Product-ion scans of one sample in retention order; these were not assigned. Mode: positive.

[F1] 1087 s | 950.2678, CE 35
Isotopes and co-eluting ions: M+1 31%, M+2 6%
Major (above 20% of base peak): [317.1023, 318.2003, 478.9890, 786.9955, 788.0515]
Minor (below 20%): [302.1655, 480.1306]

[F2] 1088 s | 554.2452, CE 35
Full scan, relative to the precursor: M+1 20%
Major (above 20% of base peak): [195.1086]
Minor (below 20%): [165.0513, 180.2144, 360.3756, 378.3276, 518.2420, 536.1735]

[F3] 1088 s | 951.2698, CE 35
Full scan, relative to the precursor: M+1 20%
Major (above 20% of base peak): [317.0907, 318.1249, 787.2468, 788.2509, 789.1140]
Minor (below 20%): [302.1437, 319.1137, 479.0583, 480.0685, 481.1425]

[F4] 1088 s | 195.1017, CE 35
Major (above 20% of base peak): [180.1307]
Minor (below 20%): [135.1185, 138.0849, 150.0622, 163.1254, 164.1861, 165.1196]

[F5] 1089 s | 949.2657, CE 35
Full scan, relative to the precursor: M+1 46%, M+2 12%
Major (above 20% of base peak): [317.1070, 479.0043, 787.0078]
Minor (below 20%): [302.1358]

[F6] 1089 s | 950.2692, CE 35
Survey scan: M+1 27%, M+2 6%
Major (above 20% of base peak): [317.0764, 318.1749, 787.0622, 788.0726]
Minor (below 20%): [302.1130, 303.1508, 479.0788, 480.0713]

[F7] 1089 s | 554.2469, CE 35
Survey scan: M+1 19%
Major (above 20% of base peak): [195.1088, 378.2883]
Minor (below 20%): [165.1296, 180.2071, 324.3348, 342.3005, 360.3771, 518.2599, 536.2944, 547.4430]

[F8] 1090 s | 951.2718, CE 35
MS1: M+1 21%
Major (above 20% of base peak): [317.1182, 318.1390, 319.1580, 788.2419, 789.0999]
Minor (below 20%): [302.1238, 479.0348, 480.0703, 481.1295, 787.1673]

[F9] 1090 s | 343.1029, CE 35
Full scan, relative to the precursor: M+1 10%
Major (above 20% of base peak): [297.2781, 325.1764, 334.2648]
Minor (below 20%): [241.2599, 245.2275, 255.1300, 275.1433, 287.1458, 298.1694, 315.1848]

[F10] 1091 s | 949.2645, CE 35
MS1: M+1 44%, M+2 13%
Major (above 20% of base peak): [317.0738, 479.0863, 787.0574]
Minor (below 20%): [302.1574]

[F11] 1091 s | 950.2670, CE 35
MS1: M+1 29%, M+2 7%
Major (above 20% of base peak): [317.0736, 318.0947, 479.0425, 787.0339, 788.0670]
Minor (below 20%): [302.0577, 303.1002, 480.1414]

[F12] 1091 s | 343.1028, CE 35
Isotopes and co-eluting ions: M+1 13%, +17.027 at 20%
Major (above 20% of base peak): [243.2576, 253.1503, 262.2380, 274.9070, 296.9906, 301.2120, 307.2909, 313.3239, 325.2744, 333.8789]

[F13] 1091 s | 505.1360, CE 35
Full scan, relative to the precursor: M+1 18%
Major (above 20% of base peak): [343.2495, 423.4388, 469.1358, 487.2331, 496.2368]
Minor (below 20%): [177.0648, 325.0486, 383.9651, 411.4430, 479.3670]

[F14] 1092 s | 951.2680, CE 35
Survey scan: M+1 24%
Major (above 20% of base peak): [317.1306, 318.1373, 319.1803, 788.2340, 789.1223]
Minor (below 20%): [302.0769, 479.0469, 480.0820, 481.0839, 787.0259]

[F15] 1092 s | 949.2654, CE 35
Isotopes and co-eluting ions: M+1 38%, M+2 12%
Major (above 20% of base peak): [317.1259, 479.0287, 787.0275]
Minor (below 20%): [302.0689]

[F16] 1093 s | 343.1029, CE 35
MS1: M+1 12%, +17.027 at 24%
Major (above 20% of base peak): [297.2382, 325.0806]
Minor (below 20%): [209.1181, 262.1231, 274.1343, 279.9600, 307.1912, 311.3227, 316.1024, 334.3217]

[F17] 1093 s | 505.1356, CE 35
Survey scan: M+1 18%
Major (above 20% of base peak): [319.1876, 343.0625, 459.0967, 469.2384, 486.7036, 487.3792, 496.4321]
Minor (below 20%): [261.1331, 476.2066, 485.4236]

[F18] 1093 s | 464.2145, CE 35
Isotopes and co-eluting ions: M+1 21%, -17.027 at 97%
Major (above 20% of base peak): [163.0276, 284.9831, 324.9213]
Minor (below 20%): [145.0022, 189.0468, 201.1367, 231.1659, 249.1646, 270.9641, 288.8011]

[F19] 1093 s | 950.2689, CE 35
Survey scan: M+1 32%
Major (above 20% of base peak): [317.0830, 318.1688, 479.0454, 787.0441, 788.0328]
Minor (below 20%): [302.0940, 303.0834, 480.0617, 625.0264]

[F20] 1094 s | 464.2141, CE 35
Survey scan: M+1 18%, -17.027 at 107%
Major (above 20% of base peak): [163.0393, 285.1180, 325.0557]
Minor (below 20%): [145.0878, 189.0457, 231.0951, 249.1908, 267.0402, 271.0025, 288.9400]

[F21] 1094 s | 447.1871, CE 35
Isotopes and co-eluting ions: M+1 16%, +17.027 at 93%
Major (above 20% of base peak): [182.1451, 285.3468, 340.7779, 429.2684]
Minor (below 20%): [254.1792, 293.2876, 325.2349, 383.1115, 400.9753, 430.9900]

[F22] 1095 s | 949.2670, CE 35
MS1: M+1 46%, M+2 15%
Major (above 20% of base peak): [317.0787, 479.1061, 786.9828]
Minor (below 20%): [302.0469]

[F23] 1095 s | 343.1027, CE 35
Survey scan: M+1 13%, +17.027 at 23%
Major (above 20% of base peak): [279.7822, 297.3513, 308.2376, 325.1860, 334.0394]
Minor (below 20%): [248.2809, 281.1750, 282.9923, 299.2486, 316.1089]

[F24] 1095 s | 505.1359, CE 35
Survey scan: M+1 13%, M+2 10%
Major (above 20% of base peak): [237.1866, 325.2656, 343.0765, 423.6885, 469.1425, 487.2174, 488.3351, 496.2226]
Minor (below 20%): [418.2157, 463.8959]

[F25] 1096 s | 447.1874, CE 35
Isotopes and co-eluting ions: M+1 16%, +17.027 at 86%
Major (above 20% of base peak): [285.0525, 429.1565]
Minor (below 20%): [235.2837, 264.1131, 301.1768, 344.0706, 401.2212, 403.3440, 411.3518, 415.3681]

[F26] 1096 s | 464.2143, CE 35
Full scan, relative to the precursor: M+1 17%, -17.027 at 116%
Major (above 20% of base peak): [162.9862, 284.9179, 324.9401]
Minor (below 20%): [145.0747, 189.1286, 231.1036, 248.9438, 267.0035, 270.9399, 446.4455]

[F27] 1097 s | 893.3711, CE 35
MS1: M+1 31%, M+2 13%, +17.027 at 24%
Major (above 20% of base peak): [474.9838, 544.4124, 550.3322, 607.1080, 622.0766, 695.2258, 736.2619, 752.8231, 819.3921]
Minor (below 20%): [831.3347]

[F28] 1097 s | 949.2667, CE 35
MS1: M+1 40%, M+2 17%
Major (above 20% of base peak): [317.0886, 479.1066, 787.0488]
Minor (below 20%): [302.0789]

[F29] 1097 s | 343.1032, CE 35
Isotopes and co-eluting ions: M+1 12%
Major (above 20% of base peak): [274.9842, 297.2157, 316.0912, 325.2575, 334.1810]
Minor (below 20%): [160.9131, 243.1595, 245.1907, 329.0919, 335.0219]

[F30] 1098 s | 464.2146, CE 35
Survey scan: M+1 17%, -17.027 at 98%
Major (above 20% of base peak): [162.9902, 284.9458, 325.0222]
Minor (below 20%): [145.0160, 189.1235, 219.1226, 231.1346, 249.2759, 270.9725, 288.8680]

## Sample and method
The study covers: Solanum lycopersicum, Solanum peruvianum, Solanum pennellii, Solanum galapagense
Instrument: LTQ-FT (Thermo Fisher Scientific)
This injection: organism: Solanum peruvianum; tissue: fruit; cultivar: LA0372
Study: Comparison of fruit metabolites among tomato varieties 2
